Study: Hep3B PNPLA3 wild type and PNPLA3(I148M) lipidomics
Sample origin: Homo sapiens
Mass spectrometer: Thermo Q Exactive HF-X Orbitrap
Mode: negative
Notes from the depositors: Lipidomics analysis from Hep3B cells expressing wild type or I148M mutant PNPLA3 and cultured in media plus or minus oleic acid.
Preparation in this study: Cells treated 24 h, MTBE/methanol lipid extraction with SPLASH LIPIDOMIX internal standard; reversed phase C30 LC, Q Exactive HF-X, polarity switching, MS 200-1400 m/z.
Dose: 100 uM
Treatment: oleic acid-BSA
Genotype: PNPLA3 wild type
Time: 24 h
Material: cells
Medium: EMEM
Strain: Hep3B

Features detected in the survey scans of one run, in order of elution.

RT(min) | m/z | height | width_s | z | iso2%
19.70 | 265.9505 | 4.8e4 | 14 | - | -
19.70 | 300.9019 | 4.3e4 | 12 | - | -
19.70 | 440.8888 | 4.1e4 | 22 | - | -
19.70 | 371.0447 | 3.9e4 | 15 | - | -
19.71 | 248.8874 | 2.1e5 | 11 | - | -
19.71 | 348.9539 | 1.3e5 | 14 | - | -
19.71 | 304.9141 | 7.4e4 | 14 | - | -
19.71 | 271.2281 | 4.5e4 | 93 | - | -
19.71 | 873.7189 | 4.1e4 | 5 | - | -
19.71 | 243.9466 | 4.1e4 | 10 | - | -
19.72 | 1415.9941 | 8.3e4 | 12 | - | -
19.72 | 248.9845 | 8.2e4 | 22 | - | -
19.72 | 404.9294 | 7.2e4 | 13 | - | -
19.72 | 223.0282 | 4.0e4 | 51 | - | -
19.74 | 446.9056 | 2.0e5 | 33 | - | -
19.74 | 332.9219 | 1.5e5 | 13 | - | -
19.74 | 238.9316 | 1.5e5 | 34 | - | -
19.74 | 248.8837 | 1.3e5 | 5 | - | -
19.74 | 1481.0282 | 1.1e5 | 11 | 1 | -
19.74 | 224.8799 | 7.2e4 | 41 | - | -
19.74 | 359.0707 | 7.0e4 | 29 | - | -
19.74 | 394.8917 | 5.0e4 | 11 | - | -
19.74 | 874.7871 | 4.8e4 | 8 | - | -
19.74 | 210.9687 | 4.7e4 | 58 | - | -
19.74 | 231.9852 | 4.4e4 | 29 | - | -
19.74 | 316.9583 | 4.1e4 | 4 | - | -
19.74 | 328.9036 | 3.8e4 | 12 | - | -
19.75 | 308.9160 | 5.8e4 | 15 | - | -
19.75 | 328.9802 | 4.6e4 | 10 | - | -
19.75 | 266.9323 | 3.8e4 | 13 | - | -
19.77 | 402.9846 | 1.3e5 | 34 | - | -
19.77 | 1416.9986 | 7.0e4 | 11 | - | -
19.77 | 949.7498 | 6.8e4 | 5 | 1 | -
19.77 | 336.9416 | 6.4e4 | 12 | - | -
19.77 | 240.9283 | 5.2e4 | 12 | - | -
19.77 | 285.9085 | 4.8e4 | 19 | - | -
19.77 | 462.8800 | 4.6e4 | 14 | - | -
19.77 | 376.9038 | 4.5e4 | 20 | - | -
19.77 | 530.8674 | 4.2e4 | 29 | - | -
19.78 | 1442.0104 | 1.3e5 | 12 | 1 | 45
19.78 | 344.9790 | 8.2e4 | 134 | - | -
19.78 | 435.8939 | 5.6e4 | 26 | - | -
19.78 | 371.9011 | 5.3e4 | 19 | - | -
19.78 | 280.9664 | 4.3e4 | 14 | - | -
19.80 | 202.9284 | 2.5e5 | 43 | - | -
19.80 | 250.1085 | 1.2e5 | 16 | - | -
19.80 | 247.8198 | 9.4e4 | 8 | - | -
19.80 | 436.9492 | 7.4e4 | 31 | - | -
19.80 | 430.9286 | 6.2e4 | 21 | - | -
19.80 | 248.9932 | 6.1e4 | 12 | - | -
19.80 | 498.9167 | 4.3e4 | 32 | - | -
19.80 | 248.7135 | 4.0e4 | 35 | - | -
19.81 | 306.9190 | 1.6e5 | 32 | - | -
19.81 | 1294.1247 | 1.1e5 | 5 | 1 | -
19.81 | 470.9719 | 9.6e4 | 20 | - | -
19.81 | 538.9596 | 9.4e4 | 19 | - | -
19.81 | 333.9380 | 6.5e4 | 32 | - | -
19.81 | 556.8806 | 5.5e4 | 31 | - | -
19.81 | 488.8933 | 4.9e4 | 20 | - | -
19.81 | 443.0620 | 4.8e4 | 30 | - | -
19.81 | 1468.0280 | 4.4e4 | 6 | - | -
19.81 | 410.9513 | 3.8e4 | 8 | - | -
19.83 | 452.9226 | 3.6e5 | 33 | 1 | -
19.83 | 385.9388 | 2.3e5 | 33 | - | -
19.83 | 248.8912 | 1.6e5 | 13 | - | -
19.83 | 400.9092 | 1.4e5 | 33 | - | -
19.83 | 514.8929 | 1.3e5 | 30 | - | -
19.83 | 367.9606 | 5.0e4 | 23 | - | -
19.83 | 368.8893 | 4.3e4 | 34 | - | -
19.83 | 352.9879 | 4.3e4 | 14 | - | -
19.83 | 392.9559 | 4.3e4 | 12 | - | -
19.83 | 369.9646 | 3.8e4 | 29 | - | -
19.83 | 650.8684 | 3.8e4 | 9 | - | -
19.84 | 504.9365 | 2.1e5 | 14 | - | -
19.84 | 374.9066 | 9.8e4 | 33 | - | -
19.84 | 468.8965 | 9.2e4 | 18 | - | -
19.84 | 442.8940 | 8.4e4 | 17 | - | -
19.84 | 606.9474 | 6.5e4 | 11 | - | -
19.84 | 510.8812 | 5.8e4 | 8 | - | -
19.84 | 436.8772 | 4.6e4 | 13 | - | -
19.84 | 540.9052 | 4.4e4 | 6 | - | -
19.84 | 604.8716 | 4.2e4 | 12 | - | -
19.86 | 588.8976 | 1.4e5 | 13 | - | -
19.86 | 536.8839 | 1.3e5 | 18 | - | -
19.86 | 656.8853 | 9.9e4 | 8 | - | -
19.86 | 248.9690 | 7.2e4 | 8 | - | -
19.86 | 582.8807 | 7.2e4 | 21 | - | -
19.87 | 813.5977 | 2.4e5 | 6 | - | -
19.87 | 859.5869 | 5.6e4 | 5 | - | -
19.87 | 273.9804 | 4.7e4 | 32 | - | -
19.87 | 672.8593 | 4.1e4 | 5 | - | -
19.89 | 797.6028 | 1.1e5 | 7 | 1 | -
19.89 | 737.5811 | 5.7e4 | 20 | 1 | -
19.89 | 691.6972 | 4.2e4 | 25 | - | -
19.90 | 1434.0245 | 4.4e4 | 7 | - | -
19.90 | 280.8985 | 3.9e4 | 19 | - | -
19.90 | 794.6328 | 3.8e4 | 5 | - | -
19.93 | 1546.9987 | 9.1e4 | 9 | - | -
19.93 | 248.9360 | 8.1e4 | 25 | - | -
19.93 | 357.0112 | 5.2e4 | 29 | - | -
19.93 | 714.5030 | 4.4e4 | 11 | - | -
19.93 | 277.1445 | 3.8e4 | 50 | - | -
19.95 | 975.7660 | 1.3e5 | 5 | 1 | -
19.95 | 727.5103 | 6.4e4 | 17 | 2 | -
19.95 | 288.8651 | 4.0e4 | 8 | - | -
19.95 | 328.9977 | 4.0e4 | 6 | - | -
19.96 | 1478.0076 | 2.0e5 | 13 | 1 | 74
19.96 | 227.9815 | 8.5e4 | 38 | - | -
19.96 | 248.9886 | 6.5e4 | 17 | - | -
19.96 | 313.2385 | 5.5e4 | 18 | - | -
19.96 | 949.7514 | 5.4e4 | 3 | - | -
19.96 | 830.5923 | 4.0e4 | 47 | - | -
19.98 | 430.0690 | 1.2e5 | 55 | - | -
19.98 | 216.8793 | 9.5e4 | 9 | - | -
19.98 | 1519.9797 | 5.2e4 | 12 | 1 | -
19.98 | 1377.9789 | 4.9e4 | 9 | 1 | -
19.98 | 482.3358 | 4.4e4 | 26 | - | -
19.98 | 727.5999 | 4.3e4 | 24 | 1 | -
19.98 | 514.4543 | 4.0e4 | 71 | - | -
19.98 | 1007.8973 | 3.9e4 | 28 | - | -
19.98 | 439.8880 | 3.8e4 | 20 | - | -
19.98 | 230.9859 | 3.8e4 | 21 | - | -
19.98 | 805.5801 | 3.7e4 | 23 | - | -
19.99 | 954.8498 | 6.4e4 | 4 | 1 | -
19.99 | 1545.9937 | 6.2e4 | 13 | - | -
20.01 | 1482.0371 | 8.8e4 | 10 | 1 | -
20.01 | 218.8776 | 6.0e4 | 10 | - | -
20.01 | 850.7875 | 3.9e4 | 5 | - | -
20.04 | 723.6860 | 3.8e4 | 23 | - | -
20.05 | 736.5850 | 7.9e4 | 21 | - | -
20.05 | 695.6551 | 5.9e4 | 42 | - | -
20.05 | 859.5877 | 5.8e4 | 6 | 1 | -
20.05 | 798.6058 | 5.6e4 | 7 | - | -
20.05 | 578.8694 | 5.1e4 | 6 | - | -
20.07 | 793.6291 | 1.1e5 | 8 | 1 | -
20.07 | 288.1398 | 4.7e4 | 15 | - | -
20.08 | 274.9766 | 1.6e5 | 33 | - | -
20.08 | 814.6010 | 1.3e5 | 7 | - | -
20.08 | 656.8853 | 9.4e4 | 9 | - | -
20.08 | 622.6227 | 7.8e4 | 58 | - | -
20.08 | 667.6237 | 7.3e4 | 67 | 1 | -
20.08 | 510.8815 | 5.8e4 | 8 | - | -
20.08 | 364.8798 | 4.5e4 | 5 | - | -
20.08 | 604.8719 | 4.1e4 | 8 | - | -
20.08 | 606.9474 | 3.7e4 | 9 | - | -
20.10 | 504.9364 | 2.2e5 | 9 | - | -
20.10 | 570.5168 | 4.0e4 | 9 | - | -
20.11 | 249.0288 | 1.4e5 | 18 | - | -
20.11 | 214.4316 | 8.8e4 | 12 | - | -
20.11 | 248.9796 | 8.3e4 | 12 | - | -
20.11 | 640.5954 | 7.0e4 | 24 | - | -
20.11 | 296.8927 | 6.3e4 | 36 | - | -
20.11 | 248.9274 | 6.0e4 | 22 | - | -
20.11 | 386.9396 | 5.8e4 | 33 | - | -
20.11 | 216.9805 | 4.3e4 | 13 | - | -
20.11 | 673.4805 | 4.2e4 | 9 | - | -
20.11 | 581.1379 | 3.9e4 | 22 | - | -
20.13 | 334.9971 | 1.4e5 | 18 | - | -
20.13 | 942.8490 | 5.9e4 | 4 | - | -
20.13 | 1444.0267 | 4.3e4 | 11 | - | -
20.13 | 371.0449 | 4.1e4 | 5 | - | -
20.13 | 285.0314 | 4.0e4 | 34 | - | -
20.14 | 267.0099 | 1.5e5 | 9 | - | -
20.14 | 221.8785 | 7.2e4 | 9 | - | -
20.14 | 298.9572 | 5.2e4 | 32 | - | -
20.14 | 396.9675 | 5.1e4 | 18 | - | -
20.14 | 773.6415 | 4.8e4 | 20 | - | -
20.14 | 431.0297 | 4.4e4 | 35 | - | -
20.14 | 610.5617 | 4.4e4 | 9 | - | -
20.14 | 280.9665 | 4.1e4 | 8 | - | -
20.14 | 328.9037 | 3.9e4 | 5 | - | -
20.16 | 214.4286 | 8.4e4 | 22 | - | -
20.16 | 330.9935 | 5.8e4 | 8 | - | -
20.16 | 240.9285 | 4.0e4 | 9 | - | -
20.16 | 396.8911 | 3.8e4 | 16 | - | -
20.17 | 977.7819 | 1.9e5 | 5 | 1 | -
20.17 | 266.9324 | 6.6e4 | 6 | - | -
20.17 | 243.9466 | 5.3e4 | 9 | - | -
20.17 | 356.1439 | 4.4e4 | 19 | - | -
20.17 | 402.8848 | 4.1e4 | 33 | - | -
20.19 | 951.7660 | 2.2e5 | 7 | 1 | 29
20.19 | 362.9411 | 1.4e5 | 37 | - | -
20.19 | 925.7512 | 1.3e5 | 6 | 1 | -
20.19 | 429.1506 | 4.6e4 | 6 | - | -
20.19 | 228.9633 | 4.3e4 | 24 | - | -
20.19 | 243.1599 | 3.7e4 | 38 | - | -
20.20 | 226.9656 | 2.7e5 | 27 | - | -
20.22 | 215.0046 | 7.0e4 | 10 | - | -
20.22 | 211.0972 | 7.0e4 | 66 | - | -
20.22 | 856.7613 | 4.2e4 | 4 | - | -
20.23 | 891.7217 | 6.0e4 | 7 | - | -
20.25 | 849.7191 | 2.2e5 | 5 | 1 | 23
20.25 | 285.9087 | 5.3e4 | 14 | - | -
20.25 | 217.0002 | 4.8e4 | 10 | - | -
20.26 | 225.0073 | 1.3e5 | 10 | - | -
20.26 | 404.9291 | 1.0e5 | 27 | - | -
20.26 | 268.9543 | 4.7e4 | 25 | - | -
20.26 | 248.8837 | 4.3e4 | 4 | - | -
20.26 | 257.0519 | 4.3e4 | 11 | - | -
20.26 | 299.0263 | 3.7e4 | 14 | - | -
